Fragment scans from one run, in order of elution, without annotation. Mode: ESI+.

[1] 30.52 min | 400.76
# m/z (Th);Height
217.03;6
246.96;35
314.38;6
315.10;100
332.85;12
338.88;11
364.03;5
374.08;4
383.15;10
400.58;17

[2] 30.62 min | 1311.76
# m/z (Th);Height
599.90;34
744.31;79
969.30;50
1031.83;15
1034.96;13
1067.19;67
1117.51;19
1161.28;88
1175.41;43
1225.08;20
1237.49;24
1254.35;55
1293.62;45
1311.91;100

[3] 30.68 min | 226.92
# m/z (Th);Height
85.92;28
90.82;7
95.93;9
99.77;9
107.92;7
112.95;6
158.71;100
180.08;5
181.32;8
198.83;9
201.91;6
202.57;8
208.99;99
210.19;13
212.52;4
214.90;7
227.20;30

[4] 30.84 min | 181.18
# m/z (Th);Height
73.62;6
78.47;5
96.75;7
107.14;6
121.16;6
136.91;4
145.11;6
146.31;9
152.97;100
153.78;32
156.53;14
162.32;10
162.98;7
179.46;5
181.24;10

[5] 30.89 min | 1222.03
# m/z (Th);Height
390.98;6
420.81;7
534.02;5
585.82;5
652.36;6
661.04;7
778.15;11
779.10;9
785.05;7
870.31;14
877.80;14
890.22;5
897.97;9
977.97;20
989.99;53
1071.10;7
1089.94;100
1091.03;13
1107.95;9
1132.38;8
1153.45;11
1221.75;54

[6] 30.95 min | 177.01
# m/z (Th);Height
106.95;7
120.83;26
136.04;41
149.15;31
150.12;4
151.71;9
153.76;26
158.27;3
158.97;68
173.53;23
176.67;100

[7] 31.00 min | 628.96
# m/z (Th);Height
234.79;52
332.99;68
337.02;34
347.33;24
393.23;26
492.87;99
497.26;27
503.02;34
508.10;16
510.15;24
513.42;13
523.40;62
541.21;80
542.47;22
548.93;54
552.67;44
561.53;80
571.00;12
581.69;40
601.04;100
619.48;33
627.33;11

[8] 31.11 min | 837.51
# m/z (Th);Height
282.99;15
300.93;33
360.90;14
421.54;13
500.52;55
537.35;100
641.16;33
652.13;34
683.86;18
701.02;22
722.63;28
723.90;21
761.37;16
768.81;61
769.52;17
770.52;38
780.45;24
801.08;44
818.22;18
819.64;40
820.93;40
837.43;14

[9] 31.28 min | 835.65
# m/z (Th);Height
486.29;33
522.07;17
567.17;22
598.50;21
624.40;46
651.51;13
669.81;23
691.94;26
699.62;38
720.16;23
738.05;35
750.34;22
751.37;16
766.86;96
773.50;67
780.02;30
789.28;21
790.96;57
797.48;15
817.30;16
818.40;100
835.46;45

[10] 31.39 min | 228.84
# m/z (Th);Height
83.04;6
110.91;9
128.82;26
130.72;4
134.24;5
140.85;26
144.81;6
146.78;39
173.04;6
185.04;4
187.38;8
189.54;5
209.66;27
210.89;100
212.09;7
225.78;4
229.04;26

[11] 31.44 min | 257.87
# m/z (Th);Height
111.92;17
135.94;13
142.57;13
151.04;11
156.68;13
160.82;23
171.30;20
175.18;10
183.83;31
184.44;8
185.27;33
186.98;8
198.84;20
201.22;17
227.13;22
229.18;24
230.00;15
235.72;19
239.07;45
240.09;82
243.19;24
258.25;100

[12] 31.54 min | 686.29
# m/z (Th);Height
435.12;5
445.27;29
447.02;13
532.99;19
547.69;4
555.24;19
589.24;4
598.71;5
617.35;14
635.93;9
640.03;26
640.85;21
642.11;6
643.18;100
668.13;34
670.10;9
686.53;28

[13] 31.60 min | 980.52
# m/z (Th);Height
457.40;16
527.25;15
716.08;11
725.10;35
727.10;11
743.71;6
763.94;41
833.09;7
854.05;8
861.55;64
862.52;11
895.85;50
912.06;16
922.29;58
935.18;100
938.52;31
939.92;32
951.82;21
953.77;9
962.40;9
963.22;17
980.32;44

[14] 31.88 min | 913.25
# m/z (Th);Height
296.28;23
450.84;29
599.21;20
637.03;40
639.88;28
714.99;33
739.51;44
741.26;44
767.29;66
800.13;33
810.97;24
817.11;86
838.94;50
843.96;45
844.75;100
845.79;42
855.53;37
865.65;27
867.33;33
894.58;58
911.41;23
913.41;30

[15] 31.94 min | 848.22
# m/z (Th);Height
372.80;24
446.99;65
548.35;100
550.74;84
601.46;27
630.28;65
640.96;24
658.10;36
721.47;44
732.76;39
737.64;26
763.09;76
771.63;41
779.86;60
795.03;54
798.14;35
803.36;39
804.20;87
809.92;34
813.89;25
829.20;93
831.23;57

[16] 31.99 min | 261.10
# m/z (Th);Height
120.11;24
123.20;15
132.97;16
174.68;36
179.16;15
183.00;55
186.92;12
198.73;28
201.13;13
205.62;10
208.63;18
214.40;18
221.69;13
233.10;29
236.74;18
237.56;14
239.06;35
241.70;16
243.32;21
244.97;28
259.22;18
261.36;100

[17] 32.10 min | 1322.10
# m/z (Th);Height
554.88;10
766.01;27
799.32;12
877.35;10
978.15;22
979.01;15
990.05;30
991.06;8
1017.48;8
1078.13;39
1079.02;11
1090.03;66
1091.09;6
1146.63;14
1189.34;25
1190.03;100
1190.77;59
1236.52;10
1248.82;18
1254.33;34
1263.71;12
1289.02;13

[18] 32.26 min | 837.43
# m/z (Th);Height
266.28;6
283.92;19
300.88;45
523.36;16
537.43;100
592.35;7
652.33;9
659.77;6
705.41;14
711.99;11
727.77;12
737.48;18
750.48;6
752.35;13
765.27;15
768.76;23
773.35;8
786.63;9
801.79;12
819.02;37
819.88;10
820.62;9

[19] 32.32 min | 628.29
# m/z (Th);Height
340.67;9
462.53;4
515.50;9
525.20;3
528.09;22
544.19;23
552.06;4
556.62;13
580.99;11
583.28;32
600.39;31
609.95;7
611.41;5
628.44;100

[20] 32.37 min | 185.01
# m/z (Th);Height
58.74;5
68.92;42
70.99;21
80.93;30
86.95;9
98.85;100

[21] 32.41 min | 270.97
# m/z (Th);Height
96.86;10
98.89;10
103.07;10
109.05;11
140.11;7
155.90;9
181.91;9
182.90;14
184.98;98
202.74;32
210.63;12
239.14;14
240.21;14
242.22;31
244.39;18
246.82;13
252.32;33
252.98;100
254.06;10
256.91;14
261.27;29
271.10;43

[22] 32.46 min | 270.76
# m/z (Th);Height
81.04;8
98.80;33
122.21;34
123.11;13
135.03;8
169.94;15
184.79;100
203.58;8
209.96;8
215.03;26
224.01;9
234.34;10
235.29;10
241.95;8
243.05;10
251.44;14
253.22;46
254.42;7
255.28;7
256.50;7
261.65;25
270.89;31

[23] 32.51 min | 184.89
# m/z (Th);Height
68.14;5
68.87;29
70.96;11
80.99;30
98.87;100
139.24;7
179.38;8

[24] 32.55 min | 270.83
# m/z (Th);Height
134.81;39
163.17;83
175.16;47
187.06;66
188.62;81
196.68;92
200.95;57
203.27;68
210.81;41
215.02;100
221.74;52
225.21;37
229.09;50
235.10;60
238.65;76
241.90;82
243.19;45
251.97;83
253.14;94
254.22;72
258.81;49
264.22;56

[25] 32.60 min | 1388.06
# m/z (Th);Height
732.02;37
753.09;35
843.43;50
924.52;27
976.85;32
986.42;100
1126.63;34
1149.34;95
1161.41;26
1195.11;86
1218.64;52
1258.28;90
1319.18;63
1323.70;41
1327.81;39
1328.75;45
1333.70;44
1338.03;13
1341.39;46
1346.79;35
1354.24;62
1386.07;27

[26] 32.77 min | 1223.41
# m/z (Th);Height
644.90;16
647.29;8
654.29;7
857.63;4
877.62;3
879.21;10
891.31;8
970.99;3
977.18;5
978.83;24
980.03;12
990.35;10
991.26;3
1089.45;3
1090.99;41
1091.93;9
1135.35;11
1179.68;2
1180.80;9
1197.17;9
1221.47;4
1223.02;100

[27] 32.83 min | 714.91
# m/z (Th);Height
324.84;15
326.25;20
411.47;24
460.08;36
480.04;15
502.82;30
545.18;12
551.16;15
573.99;58
585.37;13
596.21;66
598.28;34
614.85;11
624.96;19
656.05;100
664.71;14
671.09;68
690.99;72
697.70;21
710.60;31
713.26;21
715.15;30

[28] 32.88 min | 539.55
# m/z (Th);Height
239.13;61
242.47;36
294.77;100
299.87;36
312.34;37
350.27;28
353.88;60
368.88;36
394.47;80
403.21;34
404.47;40
451.13;31
468.21;66
470.77;36
477.59;45
480.50;26
493.85;81
494.84;89
497.26;39
499.16;67
512.30;39
539.74;59

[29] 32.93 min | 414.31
# m/z (Th);Height
161.14;6
201.31;6
203.01;10
211.11;9
214.88;8
223.86;8
228.95;12
243.18;11
277.63;5
278.27;5
292.14;6
304.44;7
321.21;35
332.14;6
339.10;100
340.31;8
396.25;6

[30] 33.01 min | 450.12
# m/z (Th);Height
229.11;15
295.20;19
307.46;17
321.38;8
338.99;9
352.08;10
353.17;9
357.15;89
360.25;5
391.25;4
392.24;4
404.07;10
406.27;12
410.71;4
413.06;5
414.24;56
422.66;24
431.18;28
431.94;28
434.58;10
450.27;100

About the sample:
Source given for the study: lichen-associated bacterial communities
Acquired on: Ion trap LC/MS Thermo
Preparation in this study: Bacterial extracts analysed by LC-MS on a Thermo ion trap instrument in positive ionisation mode.
Method: positive mode, ion trap LC-MS
Data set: lichen-associated bacterial communities extracts positive mode
